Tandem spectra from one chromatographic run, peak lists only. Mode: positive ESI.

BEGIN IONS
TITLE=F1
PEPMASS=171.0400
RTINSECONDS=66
79.019 22
81.034 106
89.072 11
89.939 64
96.962 89
97.029 15
107.014 273
108.018 21
109.030 481
110.032 37
112.957 58
125.025 296
126.029 23
127.040 460
128.043 28
128.952 62
130.966 55
131.931 12
134.060 61
135.009 72
144.102 14
152.072 163
153.019 999
153.076 19
154.023 93
155.023 13
158.082 28
END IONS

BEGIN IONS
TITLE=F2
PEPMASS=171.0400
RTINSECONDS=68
71.928 39
81.035 140
89.073 27
89.941 210
96.962 188
97.963 43
107.014 209
108.016 24
109.029 580
110.031 28
112.956 199
125.024 264
126.027 25
127.040 430
128.043 30
128.951 166
129.104 22
130.967 259
131.930 27
134.061 171
135.007 63
144.102 30
152.071 414
153.019 999
153.074 81
154.023 71
155.026 23
158.082 64
END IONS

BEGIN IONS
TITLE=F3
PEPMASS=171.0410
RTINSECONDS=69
71.929 47
72.938 36
81.034 129
84.045 31
89.940 513
96.962 619
107.013 218
109.029 446
110.034 82
112.956 546
113.953 27
113.965 31
125.023 343
127.040 404
128.932 28
128.952 311
129.954 36
130.967 493
131.932 28
131.969 31
134.062 281
135.009 81
135.064 39
152.071 715
153.019 999
153.074 119
154.023 87
158.082 85
END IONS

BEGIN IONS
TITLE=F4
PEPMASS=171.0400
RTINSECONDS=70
55.935 41
71.930 55
72.937 48
81.033 75
84.046 40
89.073 54
89.941 857
96.961 608
97.961 49
107.014 273
109.030 408
110.033 54
111.982 38
112.957 945
125.024 252
127.040 496
128.952 466
129.954 46
130.088 43
130.967 749
131.931 56
134.061 308
135.008 56
152.071 999
153.020 971
153.074 105
154.024 82
158.080 125
END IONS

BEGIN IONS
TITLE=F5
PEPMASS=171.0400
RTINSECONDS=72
71.930 145
72.937 54
81.034 145
89.070 96
89.940 922
96.962 821
97.964 121
107.014 204
109.029 257
111.983 68
112.956 940
113.961 145
125.023 163
127.040 270
128.953 733
129.105 68
129.950 82
130.967 999
131.933 139
131.970 64
134.061 268
135.006 63
135.063 67
152.071 853
153.019 538
153.075 88
154.021 74
158.080 306
END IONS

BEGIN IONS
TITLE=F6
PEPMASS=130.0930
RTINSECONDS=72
67.046 58
71.952 51
72.939 257
77.040 34
78.995 55
81.991 39
84.045 247
85.029 999
86.009 36
86.033 119
88.978 86
89.942 86
95.006 34
96.962 334
97.964 40
98.983 58
103.057 132
104.023 57
105.070 47
106.062 45
106.074 90
108.018 87
111.972 36
112.076 249
112.957 222
112.965 47
113.965 669
114.976 30
END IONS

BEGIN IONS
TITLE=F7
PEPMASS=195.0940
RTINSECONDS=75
58.065 25
71.950 32
72.937 79
97.037 18
105.917 26
110.068 45
110.075 62
113.944 26
113.964 230
114.948 20
115.939 74
115.966 24
118.926 275
133.949 441
134.955 257
135.046 158
136.051 27
136.931 132
136.944 27
138.067 999
139.071 75
140.072 19
150.955 18
151.003 27
152.951 22
153.953 21
155.974 37
178.947 25
END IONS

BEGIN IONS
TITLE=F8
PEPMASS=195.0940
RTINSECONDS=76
61.010 31
62.019 22
72.937 125
79.022 32
100.914 23
110.074 109
113.964 310
114.949 34
115.939 52
115.964 22
116.973 25
118.926 296
121.076 52
132.962 32
133.949 391
134.956 251
135.045 171
135.945 25
136.046 41
136.931 113
138.067 999
139.069 85
147.934 26
152.904 20
155.975 29
163.088 62
178.946 20
181.104 26
END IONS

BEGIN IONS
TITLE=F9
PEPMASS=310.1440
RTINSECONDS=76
97.028 76
120.082 332
121.085 51
127.039 120
132.082 236
143.060 41
144.082 61
161.069 85
162.093 47
166.086 465
167.089 65
178.085 196
179.089 51
198.094 41
202.085 49
214.943 58
230.917 227
232.906 61
232.919 59
244.099 100
246.110 167
246.126 44
250.877 49
264.122 756
265.126 93
282.129 50
292.118 999
293.120 226
END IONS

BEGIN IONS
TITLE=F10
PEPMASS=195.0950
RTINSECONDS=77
71.954 19
72.939 97
79.024 23
107.000 19
110.072 75
113.964 300
114.946 38
115.940 54
118.925 293
121.077 67
132.940 22
132.952 25
133.081 27
133.949 474
134.956 259
135.045 148
135.094 55
135.952 29
136.933 96
138.067 999
138.970 22
139.070 101
151.091 22
154.970 21
155.978 49
163.087 156
178.948 22
181.099 70
END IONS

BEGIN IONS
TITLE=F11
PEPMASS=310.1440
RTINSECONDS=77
91.055 41
97.030 105
99.044 38
120.081 417
127.040 125
132.082 218
143.054 47
143.064 65
144.082 40
156.079 38
161.067 101
166.086 495
167.089 42
178.087 357
198.096 83
214.945 103
230.916 250
231.922 51
232.913 67
244.098 170
245.104 53
246.114 206
263.097 79
264.124 781
265.126 100
282.137 46
292.118 999
293.120 233
END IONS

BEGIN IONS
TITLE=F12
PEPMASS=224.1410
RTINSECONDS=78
58.064 36
79.054 85
91.054 30
93.071 200
95.074 18
97.971 117
101.948 75
116.069 20
116.077 20
119.046 25
121.065 216
136.935 21
137.963 31
138.974 19
141.934 36
141.955 29
141.964 20
142.945 19
148.956 28
150.950 37
153.910 21
161.937 30
164.985 23
165.056 999
166.060 87
167.916 20
182.960 30
185.937 21
END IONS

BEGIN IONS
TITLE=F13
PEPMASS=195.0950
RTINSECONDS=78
71.953 49
72.938 91
79.021 32
83.060 23
92.969 25
94.966 27
105.033 26
105.916 21
110.072 46
113.942 30
113.965 341
114.947 51
115.939 71
118.926 243
133.031 22
133.949 420
134.957 234
135.045 152
135.943 20
136.046 20
136.932 95
138.067 999
139.068 100
151.004 19
152.948 25
155.975 23
163.089 57
181.101 27
END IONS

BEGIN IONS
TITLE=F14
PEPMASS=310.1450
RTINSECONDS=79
120.080 370
127.039 72
132.081 190
136.933 47
143.059 74
156.896 42
161.070 88
162.082 43
166.088 255
167.091 56
178.088 243
200.911 68
212.906 83
214.943 79
230.916 293
231.915 106
232.901 44
244.098 151
246.078 43
246.112 253
250.874 49
250.888 53
263.090 48
264.124 532
265.128 113
282.132 79
292.119 999
293.123 218
END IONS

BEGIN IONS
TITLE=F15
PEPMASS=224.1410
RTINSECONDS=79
58.068 58
60.081 19
62.022 25
79.055 59
91.055 22
93.070 309
94.071 24
97.969 115
101.953 100
113.965 24
116.072 35
119.049 52
119.060 24
120.046 20
121.066 330
130.942 19
137.964 34
138.967 39
141.932 19
141.959 150
148.958 42
165.055 999
165.914 48
166.059 93
178.946 22
182.963 52
186.951 21
208.095 32
END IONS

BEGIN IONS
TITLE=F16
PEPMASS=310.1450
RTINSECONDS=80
79.023 82
97.029 88
120.082 402
127.040 85
132.083 322
136.931 66
143.061 202
166.089 435
167.092 87
178.085 94
198.091 66
202.088 60
214.947 152
230.919 528
231.921 98
232.896 82
232.914 226
244.094 137
244.985 108
246.111 234
247.115 56
250.878 171
264.124 983
264.972 57
265.123 184
282.134 84
292.119 999
293.121 125
END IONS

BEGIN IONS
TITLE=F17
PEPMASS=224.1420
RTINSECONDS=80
58.067 45
60.081 19
79.055 78
91.056 41
93.070 307
97.969 94
99.971 18
100.113 20
101.950 84
113.963 24
116.069 35
119.051 29
120.054 19
121.066 269
122.069 18
133.946 19
136.935 19
137.965 65
138.973 30
141.958 40
146.999 20
150.953 24
161.942 16
165.055 999
165.911 30
166.057 107
167.912 27
182.965 20
END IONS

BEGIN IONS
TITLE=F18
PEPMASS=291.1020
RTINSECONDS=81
113.023 14
136.933 12
139.041 20
147.045 52
161.060 34
185.059 15
189.054 21
214.946 51
227.071 17
231.064 34
237.056 14
245.045 999
245.085 20
246.048 148
247.044 14
250.879 10
255.065 220
256.069 43
273.076 258
274.079 45
END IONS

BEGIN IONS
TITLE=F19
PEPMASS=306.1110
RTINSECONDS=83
123.046 24
138.056 412
139.040 999
139.062 40
140.044 78
150.953 46
151.039 70
157.036 21
162.056 27
163.038 178
168.064 54
168.074 19
169.049 68
181.051 72
195.065 38
200.908 29
221.986 22
223.059 43
223.941 80
228.923 22
230.917 229
247.058 18
249.872 71
264.123 19
264.960 32
264.974 46
265.976 36
292.118 44
END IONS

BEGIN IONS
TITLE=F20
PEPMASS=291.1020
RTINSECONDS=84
113.022 12
139.039 12
147.044 64
161.060 54
187.041 11
189.055 31
203.070 12
214.946 18
227.070 23
231.067 29
237.056 15
238.059 13
245.044 999
245.085 21
246.048 156
247.050 24
255.066 235
256.069 40
273.076 314
274.078 50
END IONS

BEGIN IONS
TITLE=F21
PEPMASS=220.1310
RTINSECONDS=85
69.070 22
72.045 38
73.028 12
85.065 60
87.081 22
90.056 999
90.083 22
91.059 39
95.050 39
98.024 127
100.040 28
103.076 86
113.060 42
116.035 194
124.077 156
125.080 12
131.071 12
134.957 14
142.087 115
156.103 21
160.098 49
165.056 18
166.087 47
174.113 55
184.098 443
185.101 51
202.108 611
203.111 72
END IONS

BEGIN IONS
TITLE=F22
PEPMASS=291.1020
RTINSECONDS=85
147.045 55
161.061 30
189.056 26
227.072 11
231.065 25
245.045 999
245.087 19
246.048 165
247.050 24
255.064 169
256.071 29
273.076 293
274.080 48
END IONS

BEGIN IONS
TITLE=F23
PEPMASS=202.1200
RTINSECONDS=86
67.054 34
69.070 82
70.029 55
72.045 102
73.028 110
85.066 83
86.097 115
87.081 70
90.055 43
95.050 169
96.081 53
98.024 597
100.040 197
103.076 40
113.061 167
116.035 414
124.076 668
125.080 62
132.103 73
142.087 999
143.090 59
156.102 101
160.097 214
166.087 106
174.114 117
184.097 975
185.101 123
186.107 31
END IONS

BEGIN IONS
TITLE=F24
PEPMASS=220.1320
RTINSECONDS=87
69.070 22
72.044 39
73.029 14
85.065 59
86.097 11
87.081 21
90.056 999
90.083 51
91.059 40
95.050 39
98.024 121
100.040 24
103.076 90
113.060 35
116.035 188
124.077 153
125.080 13
142.087 112
156.102 22
160.098 47
166.087 42
174.113 51
184.098 427
184.137 14
185.101 53
202.108 610
202.150 24
203.111 67
END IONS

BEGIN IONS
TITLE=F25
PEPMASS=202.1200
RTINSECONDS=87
69.070 60
70.027 41
72.045 81
73.029 125
74.025 43
85.066 67
86.096 72
87.081 57
90.056 47
95.050 150
96.082 43
98.024 597
100.040 227
103.077 34
113.061 196
116.035 428
124.076 640
125.079 55
132.103 52
142.087 868
143.091 85
156.104 120
160.098 253
166.087 124
174.113 86
184.098 999
185.101 148
186.111 51
END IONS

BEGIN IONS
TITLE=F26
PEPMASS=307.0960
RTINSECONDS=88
107.048 11
123.048 37
139.040 999
140.043 86
151.042 56
152.047 10
153.053 11
153.995 16
163.041 102
164.043 16
169.051 40
172.983 10
181.050 120
195.068 23
216.033 11
223.057 37
227.104 11
230.917 112
231.916 15
247.059 23
249.017 14
249.881 30
265.062 13
269.034 13
289.071 16
END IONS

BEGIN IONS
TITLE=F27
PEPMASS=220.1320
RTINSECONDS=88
67.054 12
69.071 27
72.044 39
73.029 13
85.065 59
87.081 19
90.056 999
90.083 13
91.059 41
95.050 41
98.024 136
100.040 26
103.076 97
113.061 33
116.035 191
124.077 148
131.072 14
134.957 29
142.087 111
156.102 20
160.097 51
165.055 24
166.087 47
174.114 49
184.098 444
185.101 46
202.108 634
203.112 63
END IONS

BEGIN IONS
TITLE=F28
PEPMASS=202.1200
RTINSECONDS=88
69.071 92
73.027 53
73.033 69
84.960 148
85.066 163
86.095 93
90.055 49
95.051 191
98.025 512
100.039 250
113.059 160
116.035 546
124.077 491
125.081 54
130.091 46
132.102 52
142.088 880
143.089 60
156.103 171
157.087 50
160.099 187
161.100 70
162.976 78
166.086 85
174.113 144
184.098 999
185.102 131
186.108 86
END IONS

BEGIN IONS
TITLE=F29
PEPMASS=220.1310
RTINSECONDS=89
69.069 31
72.044 41
85.065 65
87.082 24
90.056 999
91.057 39
93.070 38
95.049 39
98.024 119
100.040 28
103.076 106
113.060 51
116.036 219
121.065 29
124.077 159
134.957 159
142.087 147
156.103 26
160.097 53
165.056 162
166.087 53
174.113 66
178.948 45
181.072 100
184.098 457
185.101 62
202.108 686
203.111 69
END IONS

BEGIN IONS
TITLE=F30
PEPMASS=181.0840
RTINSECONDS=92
69.045 49
97.969 859
98.965 92
100.934 62
108.056 191
110.072 126
113.963 79
135.045 103
135.066 154
136.076 55
137.083 466
138.066 544
138.091 53
141.960 337
153.049 44
153.059 43
163.040 498
163.062 999
164.042 80
164.068 60
END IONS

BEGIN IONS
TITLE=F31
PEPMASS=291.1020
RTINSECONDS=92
113.024 16
137.107 12
139.041 21
140.042 11
147.044 55
161.061 63
162.065 11
185.061 13
187.040 15
189.053 42
203.071 15
213.054 12
214.946 10
227.069 23
231.065 41
237.053 19
245.045 999
245.082 12
246.048 155
247.051 24
249.075 12
249.122 14
255.065 228
256.069 30
273.076 328
274.078 65
END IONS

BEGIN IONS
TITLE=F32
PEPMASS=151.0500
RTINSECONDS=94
70.943 41
70.956 14
71.953 16
72.938 410
77.038 52
81.072 15
95.049 56
97.065 15
102.931 26
107.038 14
107.050 50
108.045 24
111.969 85
111.987 15
112.973 14
113.965 999
123.045 492
124.047 20
125.045 25
125.059 37
132.943 17
133.029 228
134.061 63
135.045 47
135.065 28
135.930 13
136.039 156
136.960 14
END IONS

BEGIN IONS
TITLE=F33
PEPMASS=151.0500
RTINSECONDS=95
70.942 32
70.958 47
71.955 21
72.938 425
95.047 11
102.932 16
105.035 20
108.046 18
110.063 13
110.999 11
111.969 106
111.985 14
113.964 999
113.985 10
117.915 12
123.046 83
124.050 16
125.027 12
125.060 11
132.940 14
133.029 47
134.061 94
135.930 24
136.040 79
137.047 10
END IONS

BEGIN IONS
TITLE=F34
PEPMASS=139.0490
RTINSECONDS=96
60.987 76
65.038 171
76.998 146
79.024 66
80.945 89
80.974 58
83.049 74
86.005 194
93.033 116
96.961 83
97.029 73
97.969 203
98.962 999
98.984 440
98.993 62
100.958 291
101.957 56
102.014 862
107.001 120
108.965 60
109.077 102
111.046 299
116.009 120
120.025 106
121.029 319
121.074 184
121.084 72
125.024 56
END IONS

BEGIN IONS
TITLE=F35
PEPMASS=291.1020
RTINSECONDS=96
85.028 20
111.009 12
113.024 16
136.930 14
139.039 58
147.045 56
161.061 89
165.055 25
185.060 12
187.042 21
189.055 66
203.070 20
205.084 22
207.066 23
214.947 56
227.070 23
231.068 41
232.871 28
245.045 999
245.086 18
246.048 146
247.053 14
249.076 17
250.882 40
255.065 208
256.067 37
273.076 276
274.079 53
END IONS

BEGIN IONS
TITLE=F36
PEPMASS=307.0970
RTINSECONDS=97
84.079 13
123.043 14
139.040 999
140.043 95
141.045 11
151.041 77
152.044 12
163.040 121
164.042 17
169.051 49
179.024 13
181.049 117
182.053 21
195.067 33
205.049 19
207.945 20
214.948 11
215.141 11
223.060 48
230.917 129
243.172 31
247.059 36
248.982 11
249.874 27
289.073 27
END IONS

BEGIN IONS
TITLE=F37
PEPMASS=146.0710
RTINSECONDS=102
62.020 72
63.997 76
79.021 199
84.046 92
85.011 114
89.937 220
89.945 136
91.056 161
96.961 402
102.098 74
103.954 233
105.954 190
105.984 150
108.999 88
112.958 492
114.985 603
116.911 82
117.058 83
118.066 999
119.049 281
119.066 117
120.053 93
121.023 125
123.991 227
127.060 86
130.965 86
131.047 89
134.922 711
END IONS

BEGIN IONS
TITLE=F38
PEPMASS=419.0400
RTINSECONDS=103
139.037 14
208.008 204
209.011 39
251.998 699
253.001 168
254.000 36
270.009 17
295.989 999
296.991 281
297.990 53
314.000 24
330.029 12
330.047 10
331.041 31
375.031 100
376.033 36
END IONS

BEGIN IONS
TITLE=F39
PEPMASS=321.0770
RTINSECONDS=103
111.041 16
127.039 89
139.040 999
140.044 79
150.039 19
151.039 139
153.021 116
155.035 125
163.041 23
179.033 27
181.055 17
183.027 55
229.048 16
237.960 17
241.047 17
247.059 20
257.046 19
259.063 31
270.044 15
275.055 66
277.075 19
277.095 19
282.965 20
287.055 43
303.052 65
304.080 64
305.064 337
306.068 68
END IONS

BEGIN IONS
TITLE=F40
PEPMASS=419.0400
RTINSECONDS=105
123.045 161
139.037 217
153.024 84
163.039 82
179.034 50
205.048 83
208.010 245
217.049 125
223.060 296
250.112 200
251.058 70
251.113 93
251.998 536
252.086 180
253.003 182
262.109 82
295.988 999
296.989 251
297.994 89
319.080 72
340.994 59
358.949 54
375.030 80
375.114 53
376.996 132
378.994 68
381.012 50
400.142 85
END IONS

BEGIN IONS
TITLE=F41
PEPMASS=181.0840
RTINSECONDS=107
95.973 37
96.056 57
97.969 548
98.959 28
98.969 53
100.932 40
100.959 23
113.964 45
120.990 27
124.051 999
125.055 64
137.081 33
139.001 56
139.039 34
141.960 254
165.016 21
END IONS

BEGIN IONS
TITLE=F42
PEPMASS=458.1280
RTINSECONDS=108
138.056 343
139.040 999
139.065 17
140.044 100
150.055 30
151.039 13
153.019 182
154.023 17
162.054 24
163.040 62
168.066 25
180.066 173
181.051 24
181.069 20
271.062 16
286.068 13
288.087 283
289.088 69
290.061 15
290.097 19
306.097 62
307.047 12
307.100 16
315.048 19
320.076 508
321.080 88
332.075 23
333.063 43
END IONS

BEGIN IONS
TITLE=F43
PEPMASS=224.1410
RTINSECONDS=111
58.066 57
79.054 61
80.059 19
88.022 30
91.055 21
93.071 368
94.071 51
97.968 132
101.951 88
113.964 41
119.049 40
121.066 266
122.066 29
134.957 22
137.963 36
138.006 45
141.000 19
141.932 53
141.960 113
156.991 21
163.041 22
164.021 26
165.056 999
166.058 112
168.952 23
177.059 20
182.961 26
197.057 22
END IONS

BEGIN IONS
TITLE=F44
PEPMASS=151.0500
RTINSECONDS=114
67.057 11
69.036 18
70.941 33
70.959 29
72.938 305
77.037 59
79.054 33
95.049 110
97.063 23
105.034 74
107.051 66
111.968 64
111.985 18
113.965 682
123.045 999
124.048 71
125.023 29
125.062 70
126.028 14
126.062 14
133.029 514
134.032 79
134.062 39
135.043 139
END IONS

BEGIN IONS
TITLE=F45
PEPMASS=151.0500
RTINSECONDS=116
67.056 28
68.996 13
70.940 34
70.958 34
72.937 445
77.038 92
79.018 14
79.056 42
81.035 14
95.050 95
97.066 13
102.929 13
105.034 65
106.039 17
107.049 74
111.970 54
111.985 44
113.965 834
123.045 999
123.066 15
124.048 88
125.024 35
125.060 109
127.054 32
133.029 466
134.030 38
134.060 40
135.047 72
END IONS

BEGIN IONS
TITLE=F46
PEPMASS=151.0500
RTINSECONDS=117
70.942 47
70.959 35
71.952 19
72.937 449
77.038 34
87.005 16
95.049 15
97.065 10
105.036 12
107.051 11
111.970 81
112.970 14
113.964 999
123.045 180
124.047 42
125.025 20
125.058 31
131.972 11
132.941 20
133.030 121
134.063 34
135.044 28
END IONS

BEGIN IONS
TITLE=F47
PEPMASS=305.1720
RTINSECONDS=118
127.039 10
139.040 999
139.074 16
140.043 65
147.045 10
151.040 57
153.055 17
163.039 78
165.055 96
169.050 38
179.034 10
181.051 79
195.066 20
205.051 11
223.062 27
247.059 16
261.039 14
289.071 22
291.085 16
END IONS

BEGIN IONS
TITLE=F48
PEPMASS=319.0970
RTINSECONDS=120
128.002 304
139.039 413
151.039 633
153.017 330
153.030 107
156.106 154
163.039 235
177.052 129
191.032 117
214.059 111
216.056 251
217.045 138
217.055 148
232.027 129
233.086 117
236.830 116
240.945 108
241.053 196
245.046 113
259.058 338
263.056 339
269.043 267
277.027 115
277.071 116
280.997 113
287.050 122
301.073 266
303.013 999
END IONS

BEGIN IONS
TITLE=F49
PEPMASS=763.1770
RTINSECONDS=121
127.040 138
139.039 288
151.040 226
153.019 53
155.035 180
163.041 39
179.035 114
263.056 232
264.059 49
275.053 186
277.070 126
287.055 589
288.058 127
289.070 125
299.052 91
305.066 999
306.069 182
317.064 253
407.076 78
425.087 480
426.089 98
443.098 454
444.102 102
459.090 76
467.094 44
575.117 41
593.125 64
595.108 109
END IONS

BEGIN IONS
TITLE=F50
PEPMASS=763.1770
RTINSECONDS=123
127.040 156
139.039 577
151.039 276
153.019 176
155.034 180
163.039 156
179.033 221
263.054 269
275.057 330
277.070 160
287.057 610
288.059 102
289.071 86
299.055 85
305.066 999
306.068 116
317.067 383
407.071 107
413.087 67
425.086 871
426.090 201
437.086 80
443.097 444
444.103 105
459.087 94
575.123 290
591.152 88
595.105 129
END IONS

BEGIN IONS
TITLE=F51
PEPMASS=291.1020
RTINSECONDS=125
119.050 16
123.045 415
124.048 37
139.040 999
139.074 40
140.043 83
141.045 10
147.045 160
148.048 15
150.111 11
151.040 28
161.060 21
163.040 26
165.056 214
166.059 22
169.051 29
179.071 24
181.050 17
189.056 13
207.066 146
208.069 19
249.076 29
273.076 26
END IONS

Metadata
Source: Camellia sinensis
Material: green tea
Title: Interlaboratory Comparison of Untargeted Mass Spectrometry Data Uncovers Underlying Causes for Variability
